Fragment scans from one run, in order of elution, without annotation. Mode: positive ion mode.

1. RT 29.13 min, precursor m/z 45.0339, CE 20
# > 10 %
44.6198

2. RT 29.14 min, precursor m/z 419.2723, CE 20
# > 10 %
419.2720, 338.9938, 226.8533, 168.0173, 170.1797, 319.0174

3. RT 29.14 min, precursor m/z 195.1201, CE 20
# > 10 %
77.0380, 47.9468, 48.9071, 63.0064

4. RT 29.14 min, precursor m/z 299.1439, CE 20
# > 10 %
45.0324, 89.0595, 57.0679, 92.0043, 248.8725, 267.2095

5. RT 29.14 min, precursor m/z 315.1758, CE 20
# > 10 %
192.9081, 67.3054, 91.7753, 135.0548, 244.5695

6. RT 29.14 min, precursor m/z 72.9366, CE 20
# > 10 %
55.9346, 41.9572, 53.7915, 57.9544, 58.0789

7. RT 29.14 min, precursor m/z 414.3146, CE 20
# > 10 %
248.2041, 87.0452, 71.0850, 213.9212, 121.0626, 177.1097, 160.8987, 248.1788, 291.0043, 335.8298

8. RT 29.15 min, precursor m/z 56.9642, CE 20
# > 10 %
56.9631

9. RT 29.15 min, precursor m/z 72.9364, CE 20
# > 10 %
62.4239, 68.5268

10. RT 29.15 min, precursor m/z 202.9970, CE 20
# > 10 %
132.9771, 41.0360, 64.9702, 98.0837, 125.0901, 169.8518, 195.0934

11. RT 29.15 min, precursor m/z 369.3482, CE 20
# > 10 %
161.1336, 175.1439, 96.0917, 53.0374, 100.1366, 194.1812, 331.9698

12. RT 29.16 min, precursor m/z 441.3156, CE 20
# > 10 %
118.0737, 45.0331, 165.0905, 247.2013, 121.0692, 239.0782, 148.0838, 209.1193, 149.0937, 232.9418, 387.8751, 72.0889
# ≤ 10 %
78.9057, 240.8599, 254.9066, 277.0199, 286.8154

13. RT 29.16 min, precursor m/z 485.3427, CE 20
# > 10 %
254.1417, 43.0540, 132.0991, 247.2014, 277.8811, 302.2135, 53.0390, 485.3441, 248.2058, 395.9239, 55.0553, 184.8990, 270.0999, 323.3722

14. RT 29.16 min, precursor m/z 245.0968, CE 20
# > 10 %
209.8733, 147.1213, 153.9267, 141.1198, 143.1210, 233.9677

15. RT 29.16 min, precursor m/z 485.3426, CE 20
# > 10 %
271.1528, 45.0344, 359.2113, 304.7565, 145.0981, 127.1483, 485.3435, 165.0863, 146.9787, 290.2166, 311.9379, 427.8584, 433.0661

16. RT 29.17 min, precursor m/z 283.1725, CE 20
# > 10 %
57.0710, 69.0712, 45.0333, 142.1209, 176.9586, 224.9988, 57.0615, 177.8380, 178.7993, 273.7180

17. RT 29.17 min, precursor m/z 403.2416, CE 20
# > 10 %
403.2411, 173.8669, 281.2431, 77.9786, 139.8307, 222.8377, 233.1223, 250.9746, 287.6838

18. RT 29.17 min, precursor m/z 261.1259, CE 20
# > 10 %
196.0036, 46.9766, 140.9593, 150.0818, 229.7413

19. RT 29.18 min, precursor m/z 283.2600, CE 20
# > 10 %
45.0338, 69.0677, 89.0595, 171.0603, 55.0579
# ≤ 10 %
238.1987

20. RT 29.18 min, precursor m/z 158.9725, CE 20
# > 10 %
55.9333, 56.9418, 60.1306, 87.0600

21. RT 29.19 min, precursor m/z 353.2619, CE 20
# > 10 %
89.0597, 276.1576, 129.0212, 176.0692, 265.0199

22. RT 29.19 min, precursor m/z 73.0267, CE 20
# > 10 %
55.9344
# ≤ 10 %
52.2534, 67.3595

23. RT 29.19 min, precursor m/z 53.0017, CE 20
# > 10 %
40.9957

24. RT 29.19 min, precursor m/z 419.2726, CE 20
# > 10 %
122.0270, 319.3620, 267.8596, 336.9343, 283.1758, 120.9621, 134.0157, 141.8265, 278.8515, 296.7595

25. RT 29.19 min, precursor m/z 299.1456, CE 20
# > 10 %
120.9497, 85.1060, 65.0614, 107.0463, 166.8337, 178.8834, 199.1138

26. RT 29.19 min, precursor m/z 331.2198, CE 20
# > 10 %
43.0527, 226.9652, 57.0332, 178.9229, 145.9651, 222.9129, 72.9369, 296.9784, 183.9105, 331.2217, 57.0686, 132.9112, 269.2064, 286.9676, 313.2738
# ≤ 10 %
213.8825, 222.1953, 250.2431, 298.1637

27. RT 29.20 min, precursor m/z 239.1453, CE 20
# > 10 %
45.0329, 171.9433, 133.0824, 143.0416, 148.9724
# ≤ 10 %
83.9773, 95.9165, 105.0910, 176.1402, 233.8283

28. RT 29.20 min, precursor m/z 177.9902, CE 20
# > 10 %
43.0548, 44.9909, 60.9855, 56.9642, 44.9585, 47.9849, 53.9472

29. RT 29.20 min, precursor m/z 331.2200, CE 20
# > 10 %
57.0353, 102.9491, 43.0536, 174.0313, 146.9725, 71.0857, 100.9407, 331.2168, 163.9779, 80.0786, 96.8918, 240.8525

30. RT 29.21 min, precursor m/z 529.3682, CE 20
# > 10 %
43.0538, 360.2067, 459.8560, 467.3321, 335.8499, 40.9142, 317.9403, 336.3081, 389.6511, 406.4326, 494.4725

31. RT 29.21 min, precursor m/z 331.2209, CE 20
# > 10 %
130.9773, 81.0692, 43.0528, 331.2218, 130.9403, 72.9344, 150.9130, 164.0355, 257.2454, 228.9791, 210.9707, 162.9669, 211.9463, 57.0700, 206.9869, 153.9848, 194.9397, 276.2095, 315.7022

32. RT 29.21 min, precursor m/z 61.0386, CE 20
# > 10 %
43.3274, 56.0652

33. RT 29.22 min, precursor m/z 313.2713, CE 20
# > 10 %
206.0053, 211.0487, 53.0359, 82.0926, 298.8480

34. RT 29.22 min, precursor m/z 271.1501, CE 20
# > 10 %
254.2446, 141.0377, 145.3445, 173.0789, 175.5462, 220.5910

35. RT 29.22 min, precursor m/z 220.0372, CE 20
# > 10 %
81.0702, 117.9333, 100.9311, 43.0536, 56.9596, 73.0269, 113.0123

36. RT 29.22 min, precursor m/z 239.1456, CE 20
# > 10 %
45.0325, 147.9804, 46.0451, 111.0804, 163.9712, 45.0392, 46.0372
# ≤ 10 %
212.7897, 77.9231, 138.1132

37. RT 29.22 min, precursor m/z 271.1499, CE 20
# > 10 %
72.0448, 191.9498, 203.9351, 131.9493, 166.8985, 161.9088, 205.9581

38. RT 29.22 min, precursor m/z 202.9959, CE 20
# > 10 %
119.0698, 157.1011, 52.7020, 72.4722, 79.8355, 128.5308, 133.0495, 155.2081

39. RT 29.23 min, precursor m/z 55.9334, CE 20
# > 10 %
47.5211

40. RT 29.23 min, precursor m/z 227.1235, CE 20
# > 10 %
51.9392, 45.0341, 120.9512, 113.0256, 43.9587, 114.9403

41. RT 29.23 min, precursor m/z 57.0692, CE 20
# > 10 %
42.1489

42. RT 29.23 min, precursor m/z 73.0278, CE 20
# > 10 %
55.9343, 48.1560

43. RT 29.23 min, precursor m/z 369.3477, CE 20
# > 10 %
43.0588, 61.0388, 133.0981, 250.9369, 71.0871, 260.8738, 189.0405, 354.2711, 328.8663, 286.9168, 151.0094, 214.0986, 280.2495, 296.6945, 338.0975

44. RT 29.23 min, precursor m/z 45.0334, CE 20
# > 10 %
41.0329

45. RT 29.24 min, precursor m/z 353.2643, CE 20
# > 10 %
145.0665, 45.0389, 42.0420, 55.9358, 61.0801, 68.0151, 68.0566, 124.1461, 164.7977, 259.3144, 324.7019

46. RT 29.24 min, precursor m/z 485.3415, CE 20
# > 10 %
45.0328, 43.0578, 248.2162, 165.0885, 278.8017, 335.2566, 177.1078
# ≤ 10 %
166.1766, 156.8730, 178.1945, 286.0653, 303.2221, 338.4155, 360.3108, 431.8568

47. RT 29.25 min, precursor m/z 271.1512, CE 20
# > 10 %
130.9786, 45.0321, 114.9602, 192.9583, 120.9642, 57.0697, 89.9922, 182.8020, 204.0408

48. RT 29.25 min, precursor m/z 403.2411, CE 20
# > 10 %
342.9995, 42.9372, 357.1315, 371.4037

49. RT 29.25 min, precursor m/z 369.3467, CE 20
# > 10 %
61.0395, 59.0313, 83.0211, 57.0688, 248.0175, 168.9195, 296.9789, 133.8302, 221.1469, 274.9258, 300.8184, 341.9695

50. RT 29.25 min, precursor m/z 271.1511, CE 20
# > 10 %
183.9108, 45.0335, 55.0585, 211.9194, 224.9944, 237.0406

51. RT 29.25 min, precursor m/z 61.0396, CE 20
# > 10 %
41.6494, 58.3163

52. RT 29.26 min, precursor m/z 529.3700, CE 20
# > 10 %
121.0637, 359.2067, 291.2265, 317.2393, 149.0784, 391.0702, 400.8247

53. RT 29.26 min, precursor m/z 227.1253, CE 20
# > 10 %
55.0544, 118.9188, 71.0860, 170.0851, 210.8570, 211.0738, 136.8876, 168.0703, 180.7951, 189.8580

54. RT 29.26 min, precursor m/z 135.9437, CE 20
# > 10 %
44.1152, 52.8984, 57.8862, 94.4445, 100.4388, 101.5064, 115.8013

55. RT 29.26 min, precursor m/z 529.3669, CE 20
# > 10 %
45.0320, 356.8879, 508.2607, 45.9929, 247.7778, 258.9703, 519.8133, 521.9943, 522.7092

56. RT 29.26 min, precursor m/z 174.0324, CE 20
# > 10 %
136.4434, 53.6924, 53.7247, 82.8948, 90.4042, 107.4402, 139.0624, 143.0796

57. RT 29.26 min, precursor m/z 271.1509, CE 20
# > 10 %
209.9656, 72.0423, 120.9517, 254.2876, 208.9229, 46.9874, 133.0748, 168.1559, 208.8327, 220.1897

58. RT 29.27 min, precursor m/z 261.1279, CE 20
# > 10 %
261.1264, 203.0540, 220.0265, 90.9464, 146.9725, 95.0842, 51.9391, 176.9815
# ≤ 10 %
248.7486, 250.8003

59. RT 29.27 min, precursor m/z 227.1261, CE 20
# > 10 %
57.0688, 44.0491, 50.4514, 60.1513, 68.8785, 133.7284, 185.3973, 217.4926

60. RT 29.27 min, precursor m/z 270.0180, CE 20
# > 10 %
80.9514, 194.0061, 177.0046, 70.9407, 210.0608, 138.1338, 195.0148, 178.9159, 181.2243, 198.8410, 205.1964

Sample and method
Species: Homo sapiens
Instrument: Bruker TIMS tof MS
Material: urine
Extract: FASP residue (concentrate)
Sample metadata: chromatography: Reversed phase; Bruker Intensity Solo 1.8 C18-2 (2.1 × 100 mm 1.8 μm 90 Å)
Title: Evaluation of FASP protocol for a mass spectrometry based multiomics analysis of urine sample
